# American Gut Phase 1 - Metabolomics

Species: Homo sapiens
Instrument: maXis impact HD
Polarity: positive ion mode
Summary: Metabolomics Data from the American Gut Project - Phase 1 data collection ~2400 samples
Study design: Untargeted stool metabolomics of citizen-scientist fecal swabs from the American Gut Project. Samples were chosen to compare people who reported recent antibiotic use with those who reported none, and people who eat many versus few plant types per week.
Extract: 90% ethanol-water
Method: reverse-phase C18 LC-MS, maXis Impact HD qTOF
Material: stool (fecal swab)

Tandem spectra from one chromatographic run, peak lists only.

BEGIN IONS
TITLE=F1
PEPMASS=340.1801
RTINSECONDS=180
340.180 100
133.085 5
166.093 5
316.153 3
111.037 3
144.075 3
337.665 3
137.063 3
277.093 2
289.068 2
168.112 2
182.019 2
195.124 2
154.023 2
END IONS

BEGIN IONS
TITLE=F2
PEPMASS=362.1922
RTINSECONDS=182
362.192 100
89.058 3
166.090 3
133.085 3
360.189 3
177.111 2
144.077 2
351.201 2
188.102 2
254.143 1
359.690 1
277.087 1
252.082 1
168.997 1
END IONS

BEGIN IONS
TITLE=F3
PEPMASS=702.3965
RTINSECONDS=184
702.397 100
644.017 4
385.032 4
360.176 3
372.189 3
698.585 3
89.061 3
205.088 2
443.852 2
351.183 2
607.004 2
700.111 2
375.220 2
529.320 2
END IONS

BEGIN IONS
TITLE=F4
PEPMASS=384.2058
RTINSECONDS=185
384.206 100
144.078 6
89.058 6
133.087 5
177.115 4
373.217 4
382.210 4
381.699 4
188.106 2
166.092 2
260.124 2
254.141 2
232.124 2
210.107 2
END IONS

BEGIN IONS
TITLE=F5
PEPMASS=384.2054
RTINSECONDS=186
384.205 100
89.060 8
166.090 5
381.701 4
144.077 4
382.198 4
177.115 4
133.084 3
373.210 3
188.104 2
382.703 2
373.715 1
233.076 1
134.088 1
END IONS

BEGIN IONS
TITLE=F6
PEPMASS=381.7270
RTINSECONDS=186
89.059 100
133.086 85
188.105 59
166.090 58
144.079 47
373.214 47
210.119 43
232.130 17
177.112 15
254.144 14
239.146 14
251.080 11
175.095 11
134.087 10
END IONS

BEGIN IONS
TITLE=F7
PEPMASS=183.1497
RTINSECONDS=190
156.137 100
183.146 58
97.968 41
131.976 23
113.964 13
159.970 9
115.979 9
132.961 9
157.146 8
160.966 8
164.985 7
127.981 6
85.065 6
149.011 6
END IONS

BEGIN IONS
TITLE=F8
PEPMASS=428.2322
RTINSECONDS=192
428.232 100
89.061 14
144.077 8
425.735 8
133.085 6
417.245 6
177.113 6
166.092 5
188.105 5
298.175 5
426.231 4
232.126 4
210.114 4
254.150 3
END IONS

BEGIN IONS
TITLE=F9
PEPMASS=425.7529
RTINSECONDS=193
89.059 100
417.242 90
166.092 76
133.087 75
188.101 72
210.120 68
177.115 64
144.079 52
173.079 46
417.742 43
134.088 36
151.069 34
232.125 31
425.757 30
END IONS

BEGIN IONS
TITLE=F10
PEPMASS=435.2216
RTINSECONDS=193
435.223 100
89.058 18
166.090 17
433.254 11
133.083 9
262.138 8
175.098 8
432.671 8
389.075 8
433.704 7
432.718 7
391.179 7
134.091 7
134.929 6
END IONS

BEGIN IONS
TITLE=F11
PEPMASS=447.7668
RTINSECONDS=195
89.060 100
439.253 70
133.085 53
232.132 42
210.116 42
144.079 35
177.112 34
87.049 29
439.763 27
254.147 24
199.129 23
188.104 23
166.088 17
221.136 17
END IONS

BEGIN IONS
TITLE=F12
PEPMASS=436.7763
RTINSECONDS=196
89.060 100
133.087 63
221.136 57
177.113 47
103.038 39
166.091 31
124.082 26
87.042 20
134.084 18
144.079 18
239.157 16
175.093 16
428.265 14
102.067 14
END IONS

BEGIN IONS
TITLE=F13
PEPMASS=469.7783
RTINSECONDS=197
133.086 100
89.061 73
461.264 44
188.105 41
177.116 34
166.095 31
221.139 28
458.789 21
87.043 20
232.130 20
210.115 19
144.076 18
468.217 18
450.781 16
END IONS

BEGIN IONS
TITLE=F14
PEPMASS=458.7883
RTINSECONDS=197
133.088 100
89.059 86
457.238 83
177.112 45
188.100 29
166.090 25
155.101 21
221.139 20
210.117 18
144.080 18
199.128 16
450.264 13
243.151 13
254.143 12
END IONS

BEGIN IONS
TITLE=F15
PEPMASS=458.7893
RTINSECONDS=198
133.086 100
89.060 52
457.231 36
144.076 33
221.141 31
188.109 27
177.116 26
243.153 21
155.098 19
166.093 17
124.081 15
199.127 13
210.117 11
146.093 10
END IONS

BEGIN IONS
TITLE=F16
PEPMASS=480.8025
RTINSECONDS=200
89.060 100
479.244 78
133.086 74
221.138 41
188.104 41
144.077 33
166.092 28
177.114 20
243.155 18
87.045 15
428.266 14
102.068 13
155.100 12
90.061 10
END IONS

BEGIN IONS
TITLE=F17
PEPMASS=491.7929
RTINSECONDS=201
89.059 100
133.085 58
483.786 57
177.114 44
188.104 40
232.130 37
480.805 35
483.287 32
210.116 27
144.079 23
472.286 18
195.096 18
166.091 17
207.052 15
END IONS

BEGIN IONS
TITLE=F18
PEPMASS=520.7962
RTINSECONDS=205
133.086 100
89.062 87
177.110 58
90.063 50
199.127 43
232.133 30
239.119 28
512.291 27
518.316 27
144.080 25
193.054 25
203.078 24
381.274 23
253.984 22
END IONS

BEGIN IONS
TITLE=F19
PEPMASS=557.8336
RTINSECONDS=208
557.831 100
89.060 69
549.320 63
210.117 57
177.112 53
549.818 47
133.086 38
232.130 35
254.143 27
221.141 27
276.156 26
538.329 23
550.321 21
188.102 21
END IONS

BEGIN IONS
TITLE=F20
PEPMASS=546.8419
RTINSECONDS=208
133.088 100
89.061 52
545.289 36
188.104 28
177.113 27
166.090 19
221.136 16
232.132 14
210.120 13
131.068 13
90.063 11
134.094 11
239.153 10
103.041 10
END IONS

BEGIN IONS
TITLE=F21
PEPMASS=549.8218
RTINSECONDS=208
133.087 100
89.060 87
177.111 26
188.103 18
221.140 17
232.130 16
166.089 14
265.169 14
134.089 11
131.070 10
243.173 9
549.821 8
210.111 8
538.837 7
END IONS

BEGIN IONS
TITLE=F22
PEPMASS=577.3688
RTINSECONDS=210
133.086 100
89.060 75
177.112 40
571.326 27
568.854 25
575.277 24
574.285 24
166.094 22
144.077 21
569.358 18
232.127 17
230.153 17
571.843 16
87.042 15
END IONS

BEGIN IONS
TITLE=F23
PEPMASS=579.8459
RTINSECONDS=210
579.848 100
89.061 100
133.087 75
177.113 68
571.329 61
221.136 30
569.360 24
571.839 23
577.875 23
134.088 22
577.365 21
151.061 20
166.091 19
568.856 14
END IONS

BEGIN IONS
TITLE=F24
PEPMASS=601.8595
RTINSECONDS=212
601.854 100
89.060 82
177.110 55
593.350 38
133.087 30
593.844 25
265.169 24
254.144 20
210.115 19
199.100 18
296.190 18
523.276 17
590.898 17
525.271 16
END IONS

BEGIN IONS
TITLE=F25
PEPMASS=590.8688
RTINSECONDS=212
133.085 100
177.111 94
89.060 74
265.166 44
589.312 37
221.132 26
103.034 25
232.130 20
87.042 19
243.159 16
199.124 15
210.121 15
568.851 14
221.036 12
END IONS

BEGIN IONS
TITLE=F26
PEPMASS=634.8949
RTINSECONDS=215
133.086 100
89.061 93
177.113 60
633.343 48
232.131 36
221.138 33
210.118 31
254.143 27
155.101 26
631.378 25
144.078 24
634.892 22
178.113 20
626.378 17
END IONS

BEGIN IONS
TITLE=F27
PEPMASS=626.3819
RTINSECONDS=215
623.031 100
624.031 25
177.111 24
133.086 23
89.059 19
221.140 14
265.167 7
199.126 7
243.146 5
623.874 5
478.987 5
624.377 5
245.937 4
289.945 4
END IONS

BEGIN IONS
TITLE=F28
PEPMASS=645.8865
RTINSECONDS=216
133.085 100
89.059 74
645.885 62
643.401 46
177.113 44
637.382 38
637.874 38
644.020 31
644.323 29
643.911 25
166.088 22
634.893 22
638.374 20
635.391 18
END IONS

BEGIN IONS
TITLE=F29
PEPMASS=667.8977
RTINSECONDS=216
667.894 100
133.089 39
89.060 39
659.376 28
665.422 24
657.915 23
131.068 23
665.914 22
254.140 19
87.046 19
320.185 18
665.282 18
240.145 16
660.401 16
END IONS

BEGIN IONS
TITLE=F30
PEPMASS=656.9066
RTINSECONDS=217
133.085 100
89.059 99
655.353 46
177.112 28
210.118 26
252.171 18
178.112 17
221.144 16
654.378 16
243.153 15
369.112 14
87.046 14
274.200 13
653.386 12
END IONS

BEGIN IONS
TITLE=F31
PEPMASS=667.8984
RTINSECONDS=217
89.060 100
667.908 67
659.392 66
133.087 56
87.046 49
177.110 47
665.424 39
656.908 30
364.141 28
665.936 28
188.107 20
292.817 20
102.067 19
166.095 19
END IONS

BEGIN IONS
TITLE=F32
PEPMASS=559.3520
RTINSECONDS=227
215.129 100
303.182 16
523.314 12
559.356 11
89.061 9
541.324 8
216.132 8
133.085 7
259.151 6
347.203 5
557.316 4
542.331 4
524.313 3
177.110 3
END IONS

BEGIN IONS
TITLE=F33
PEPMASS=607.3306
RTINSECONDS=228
607.330 100
604.368 2
301.149 2
216.127 2
419.226 2
133.089 2
135.095 1
232.131 1
517.327 1
587.280 1
590.355 1
199.127 1
569.349 1
605.363 1
END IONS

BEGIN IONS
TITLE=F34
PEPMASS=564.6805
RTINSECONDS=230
133.085 100
89.060 57
177.113 36
124.082 27
144.079 21
168.107 20
155.098 20
199.125 17
146.092 12
309.189 12
102.064 11
179.116 11
188.087 10
486.267 10
END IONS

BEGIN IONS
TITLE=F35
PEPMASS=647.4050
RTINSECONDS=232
215.128 100
259.155 24
647.401 18
303.178 16
216.129 15
629.362 11
611.366 7
197.117 6
177.112 5
347.206 4
373.222 4
463.242 4
285.169 4
89.059 3
END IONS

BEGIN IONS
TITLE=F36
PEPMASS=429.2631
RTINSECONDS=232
429.259 100
427.238 34
199.133 30
255.213 23
128.072 20
273.231 17
268.150 16
387.111 15
412.318 15
367.960 14
414.190 14
367.150 14
222.160 13
149.123 13
END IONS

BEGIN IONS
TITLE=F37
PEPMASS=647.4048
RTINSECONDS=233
215.128 100
629.378 17
647.406 16
259.157 12
89.059 10
611.353 8
197.117 8
125.093 6
348.216 6
303.177 6
178.117 5
643.991 5
289.155 4
629.013 4
END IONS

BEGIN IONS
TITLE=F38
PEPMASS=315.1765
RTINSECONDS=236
315.179 100
313.202 13
229.133 9
105.075 7
257.129 6
313.237 6
95.086 6
132.099 6
186.894 6
207.088 5
END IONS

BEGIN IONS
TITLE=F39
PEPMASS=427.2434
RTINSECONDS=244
427.248 100
372.256 5
371.260 5
425.184 4
161.133 4
425.250 4
389.268 4
365.162 3
185.136 3
265.190 3
271.177 3
127.109 3
157.100 3
162.084 3
END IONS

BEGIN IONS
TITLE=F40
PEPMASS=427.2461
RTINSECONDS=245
427.247 100
209.140 7
353.076 6
425.167 6
367.170 6
390.269 5
170.101 5
425.232 4
223.113 4
363.148 4
409.293 4
84.054 4
417.246 4
149.085 4
END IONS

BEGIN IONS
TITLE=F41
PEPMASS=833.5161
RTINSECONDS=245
427.246 100
428.244 23
429.257 18
174.079 7
431.283 6
831.515 6
598.692 5
569.661 5
381.228 4
517.240 4
702.446 4
206.991 4
454.436 4
245.150 4
END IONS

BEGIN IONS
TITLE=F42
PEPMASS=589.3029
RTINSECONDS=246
464.221 100
589.296 100
465.225 83
346.188 38
466.231 34
333.187 32
348.210 31
406.210 27
392.199 24
347.189 18
421.240 17
332.173 17
586.377 16
467.241 15
END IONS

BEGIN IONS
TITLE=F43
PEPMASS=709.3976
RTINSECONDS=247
709.397 100
229.140 11
290.955 9
689.503 8
707.471 8
706.456 8
688.365 7
577.860 7
553.906 7
348.023 7
417.219 6
512.879 6
143.060 6
307.152 6
END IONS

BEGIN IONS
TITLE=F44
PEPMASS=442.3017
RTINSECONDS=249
143.107 100
425.271 27
442.301 13
426.277 10
144.110 9
133.084 8
275.193 7
307.149 4
177.109 4
398.741 4
187.135 3
273.218 3
405.259 3
284.177 3
END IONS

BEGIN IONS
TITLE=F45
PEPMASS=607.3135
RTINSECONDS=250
607.316 100
166.087 72
291.171 68
148.075 48
357.144 31
605.342 15
359.165 13
149.080 11
297.127 11
302.148 10
554.968 10
168.103 9
123.121 9
292.175 9
END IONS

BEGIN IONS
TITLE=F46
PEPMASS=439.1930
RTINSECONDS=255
439.196 100
379.179 28
319.151 14
297.183 13
199.137 11
295.008 10
377.174 10
155.100 9
380.187 8
98.985 8
195.135 8
135.118 8
203.104 8
233.069 7
END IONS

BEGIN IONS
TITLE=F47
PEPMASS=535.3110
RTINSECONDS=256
535.311 100
304.821 14
273.152 12
461.225 10
453.111 10
279.144 8
353.231 8
514.953 8
528.167 8
169.018 7
252.103 7
367.109 7
369.208 7
517.764 7
END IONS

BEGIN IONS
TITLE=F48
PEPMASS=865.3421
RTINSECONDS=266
865.343 100
159.087 13
396.195 10
484.112 10
341.219 10
391.773 10
149.025 9
655.308 9
147.114 9
248.944 9
441.665 9
766.485 9
725.848 8
801.129 8
END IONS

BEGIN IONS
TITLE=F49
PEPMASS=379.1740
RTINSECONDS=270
379.175 100
319.150 31
177.132 28
361.275 19
237.147 15
321.162 13
290.211 13
234.238 11
377.231 10
87.043 10
190.116 10
334.926 10
344.255 9
292.083 9
END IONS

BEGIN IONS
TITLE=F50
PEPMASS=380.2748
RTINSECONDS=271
319.148 100
121.102 72
361.284 58
237.142 45
159.116 31
177.125 31
362.280 31
147.077 29
241.152 27
261.152 27
259.123 26
301.172 24
344.258 22
345.252 20
END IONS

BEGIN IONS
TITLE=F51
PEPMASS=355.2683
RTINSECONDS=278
355.265 100
259.169 17
254.205 13
199.148 11
175.107 11
158.105 10
207.134 9
131.081 9
213.009 9
216.149 8
145.102 8
171.119 8
238.179 7
241.158 7
END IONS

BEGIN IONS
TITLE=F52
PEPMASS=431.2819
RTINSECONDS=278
431.279 100
429.247 12
423.218 11
188.110 11
303.029 10
101.007 9
368.693 8
429.776 8
320.007 7
344.107 7
395.256 7
418.057 7
269.179 6
297.173 6
END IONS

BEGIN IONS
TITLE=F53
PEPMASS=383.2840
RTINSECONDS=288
171.138 100
172.143 20
365.254 11
366.256 3
127.112 3
381.186 2
END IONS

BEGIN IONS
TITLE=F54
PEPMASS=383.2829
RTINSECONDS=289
171.138 100
172.142 13
365.254 10
END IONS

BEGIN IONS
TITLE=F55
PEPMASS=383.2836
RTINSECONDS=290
171.139 100
172.142 13
365.252 11
133.084 2
366.260 2
381.305 2
END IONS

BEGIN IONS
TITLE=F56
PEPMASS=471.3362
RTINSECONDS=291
171.138 100
453.305 15
172.142 10
454.310 4
89.059 4
471.337 3
133.085 3
END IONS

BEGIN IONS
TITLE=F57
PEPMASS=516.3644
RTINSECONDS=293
171.138 100
514.359 22
497.333 19
172.142 10
133.086 5
498.335 4
89.060 4
177.112 3
END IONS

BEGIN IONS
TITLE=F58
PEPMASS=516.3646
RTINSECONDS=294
171.138 100
514.359 22
497.333 17
172.142 11
133.087 5
89.059 4
498.335 4
177.113 2
END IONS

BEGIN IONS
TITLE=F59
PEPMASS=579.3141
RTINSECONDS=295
579.314 100
577.318 54
171.137 8
519.320 3
497.784 3
251.114 3
482.576 2
401.282 2
483.284 2
568.793 2
201.090 2
277.094 2
489.297 2
577.248 2
END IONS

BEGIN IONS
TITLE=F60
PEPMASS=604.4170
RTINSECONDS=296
171.139 100
602.411 46
585.385 16
172.142 12
133.086 6
89.060 5
586.392 3
604.415 3
463.254 2
END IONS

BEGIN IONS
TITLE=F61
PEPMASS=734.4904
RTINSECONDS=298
171.139 100
734.489 59
133.086 10
172.142 10
717.467 8
89.060 8
718.463 4
177.112 4
215.164 2
595.328 2
END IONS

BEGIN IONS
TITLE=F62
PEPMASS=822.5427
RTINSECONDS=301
171.138 100
822.537 49
172.144 19
133.085 15
89.061 8
177.116 7
133.064 6
215.163 6
776.074 6
819.501 5
701.458 5
199.129 4
342.158 4
697.301 4
END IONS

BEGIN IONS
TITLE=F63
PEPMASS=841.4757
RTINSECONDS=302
841.478 100
171.141 14
837.524 9
770.432 9
604.366 9
267.028 8
838.446 8
710.325 8
362.220 7
626.284 7
639.405 7
392.134 7
728.453 7
117.092 7
END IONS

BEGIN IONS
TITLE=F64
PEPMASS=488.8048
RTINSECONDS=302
171.139 100
89.057 14
172.137 14
173.000 12
337.175 10
251.160 10
444.170 10
445.145 9
472.352 9
487.237 8
166.086 8
168.095 8
144.075 8
248.942 8
END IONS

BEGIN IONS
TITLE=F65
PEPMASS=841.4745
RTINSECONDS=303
841.478 100
215.130 15
781.338 10
695.039 8
459.203 8
314.128 8
542.232 7
562.836 7
634.217 7
83.052 7
837.462 7
481.240 7
732.817 7
267.169 6
END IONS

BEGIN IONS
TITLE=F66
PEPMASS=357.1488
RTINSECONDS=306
357.145 100
155.146 12
93.069 11
123.118 11
179.141 10
355.265 10
333.197 10
332.312 9
222.968 8
221.151 8
131.091 8
243.171 6
338.339 6
203.084 6
END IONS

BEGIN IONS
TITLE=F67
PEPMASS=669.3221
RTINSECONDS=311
357.146 100
358.151 26
375.158 19
631.374 11
323.252 10
489.334 8
636.216 7
503.313 7
177.124 6
337.166 6
97.065 6
359.149 6
363.224 6
611.300 6
END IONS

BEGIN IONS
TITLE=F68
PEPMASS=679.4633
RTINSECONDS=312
679.459 100
335.160 7
357.142 7
581.041 7
240.077 6
384.229 6
643.132 6
663.322 6
677.281 5
176.144 5
89.057 5
344.273 5
677.409 5
358.168 4
END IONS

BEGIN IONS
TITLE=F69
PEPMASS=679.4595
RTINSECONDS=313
679.461 100
357.148 5
95.087 3
604.366 3
493.281 3
677.284 3
343.122 3
203.076 2
677.410 2
369.163 2
584.406 2
623.314 2
371.157 2
520.018 2
END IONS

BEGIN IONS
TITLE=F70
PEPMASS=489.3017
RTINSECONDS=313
489.302 100
444.153 37
487.324 33
421.134 23
426.140 18
133.102 13
423.128 8
181.107 8
374.215 8
433.211 8
427.149 8
199.028 7
244.047 7
383.163 7
END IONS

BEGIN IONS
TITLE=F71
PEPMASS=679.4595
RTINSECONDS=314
679.458 100
677.330 7
357.144 5
389.267 5
336.175 4
522.845 4
601.411 4
168.054 4
230.090 4
676.361 4
624.384 4
394.154 4
496.255 4
508.523 4
END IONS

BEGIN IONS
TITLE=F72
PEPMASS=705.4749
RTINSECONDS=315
357.279 100
358.281 25
339.262 8
195.138 6
185.152 6
232.950 5
703.419 5
467.180 5
376.289 5
201.162 4
149.131 4
703.699 4
357.187 4
188.058 4
END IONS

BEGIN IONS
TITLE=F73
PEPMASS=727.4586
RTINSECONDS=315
415.281 100
725.361 41
433.292 38
416.282 27
415.203 16
414.164 15
666.310 15
406.155 15
669.310 14
600.863 14
177.121 13
394.229 13
357.150 12
665.313 12
END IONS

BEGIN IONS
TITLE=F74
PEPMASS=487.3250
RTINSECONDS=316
487.322 100
444.160 24
485.322 23
307.195 21
119.082 20
247.167 20
117.070 18
159.124 18
438.129 17
196.087 17
201.130 17
421.133 15
437.184 15
187.152 15
END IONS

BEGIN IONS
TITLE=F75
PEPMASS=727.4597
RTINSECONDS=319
415.281 100
416.287 29
725.335 17
433.291 11
724.412 10
323.255 10
434.295 8
357.275 7
417.299 7
605.301 6
724.332 5
413.262 5
420.487 5
435.313 4
END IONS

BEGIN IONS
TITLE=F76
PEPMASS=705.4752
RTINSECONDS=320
357.279 100
358.279 17
355.266 17
375.291 10
339.269 9
135.116 8
373.273 8
243.213 5
119.087 5
215.178 5
247.169 4
275.199 4
356.266 4
359.284 4
END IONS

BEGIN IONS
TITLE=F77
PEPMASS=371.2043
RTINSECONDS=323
371.204 100
355.261 11
337.262 5
346.220 3
205.154 2
329.201 2
177.126 2
91.049 2
187.150 2
369.220 2
143.087 2
229.187 2
141.090 1
356.265 1
END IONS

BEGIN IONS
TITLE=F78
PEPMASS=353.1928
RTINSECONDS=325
353.197 100
91.054 17
351.214 12
133.093 12
191.076 11
166.136 11
77.004 10
160.122 10
178.053 10
189.175 10
135.118 9
171.009 8
152.153 8
83.011 7
END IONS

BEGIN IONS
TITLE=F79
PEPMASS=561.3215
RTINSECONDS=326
502.281 100
145.099 79
434.022 78
159.113 68
261.184 67
201.166 65
441.249 62
161.129 60
439.255 59
499.290 52
172.143 49
79.054 48
119.086 48
171.095 48
END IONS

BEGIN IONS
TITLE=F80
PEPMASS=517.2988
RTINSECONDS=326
517.298 100
408.298 13
424.178 10
511.301 10
514.310 10
184.010 9
382.200 9
275.219 9
314.128 9
400.175 8
494.123 8
323.244 8
417.131 8
104.106 8
END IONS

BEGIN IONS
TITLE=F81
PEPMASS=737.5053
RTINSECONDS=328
737.503 100
297.191 9
679.288 9
419.175 7
236.141 7
735.414 7
588.866 6
200.161 6
441.229 6
440.166 5
735.324 5
546.186 5
482.406 5
648.393 5
END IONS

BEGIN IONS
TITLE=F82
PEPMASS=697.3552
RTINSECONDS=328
371.165 100
121.108 17
375.161 16
695.370 15
372.161 14
201.165 14
549.659 14
519.202 13
389.178 11
133.081 11
271.188 11
319.140 11
349.180 11
686.917 11
END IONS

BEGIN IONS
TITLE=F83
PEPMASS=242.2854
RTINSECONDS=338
242.283 100
214.212 5
END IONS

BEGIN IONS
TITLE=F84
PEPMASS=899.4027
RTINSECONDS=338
899.392 100
897.412 33
839.370 22
719.326 14
599.290 11
397.233 11
838.398 11
840.379 9
806.008 9
438.257 9
439.250 8
167.084 8
207.116 8
702.445 8
END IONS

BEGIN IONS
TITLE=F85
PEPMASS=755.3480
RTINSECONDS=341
755.351 100
753.367 63
695.360 13
696.329 13
695.321 11
513.282 10
694.351 10
693.333 10
752.384 10
752.416 10
635.300 9
311.243 9
131.084 9
225.165 8
END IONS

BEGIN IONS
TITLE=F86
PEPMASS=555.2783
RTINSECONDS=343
555.274 100
495.247 14
553.299 10
145.091 10
178.124 7
527.646 7
171.137 7
287.180 7
435.220 7
87.036 6
119.086 6
219.179 6
232.135 6
261.135 6
END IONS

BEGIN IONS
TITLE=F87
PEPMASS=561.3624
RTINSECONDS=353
561.362 100
558.363 6
214.189 5
213.186 5
407.225 4
559.357 4
385.233 3
558.301 3
457.669 2
171.142 2
179.037 2
397.793 2
445.341 2
149.131 2
END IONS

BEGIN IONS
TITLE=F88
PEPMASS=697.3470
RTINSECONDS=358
697.340 100
695.359 71
637.321 25
635.341 13
457.248 11
517.279 11
337.229 10
577.304 9
578.322 8
213.160 8
455.284 7
147.117 7
397.233 7
255.212 6
END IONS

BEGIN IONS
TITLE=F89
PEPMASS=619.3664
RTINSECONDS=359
619.366 100
540.008 65
455.988 30
245.937 28
413.979 28
475.992 26
393.970 26
269.940 25
477.988 25
246.921 25
247.934 24
558.014 21
289.944 18
309.948 18
END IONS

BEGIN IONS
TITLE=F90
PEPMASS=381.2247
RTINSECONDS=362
381.228 100
321.202 27
341.213 10
292.033 9
118.071 8
260.109 7
82.945 6
362.199 6
259.221 6
199.041 6
292.285 6
359.230 6
379.286 5
379.221 5
END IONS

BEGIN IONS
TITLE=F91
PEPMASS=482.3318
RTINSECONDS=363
199.171 100
482.335 29
200.172 19
479.261 8
177.113 7
365.159 7
117.093 6
102.071 5
479.150 5
124.084 5
163.150 5
261.708 5
479.393 5
480.343 5
END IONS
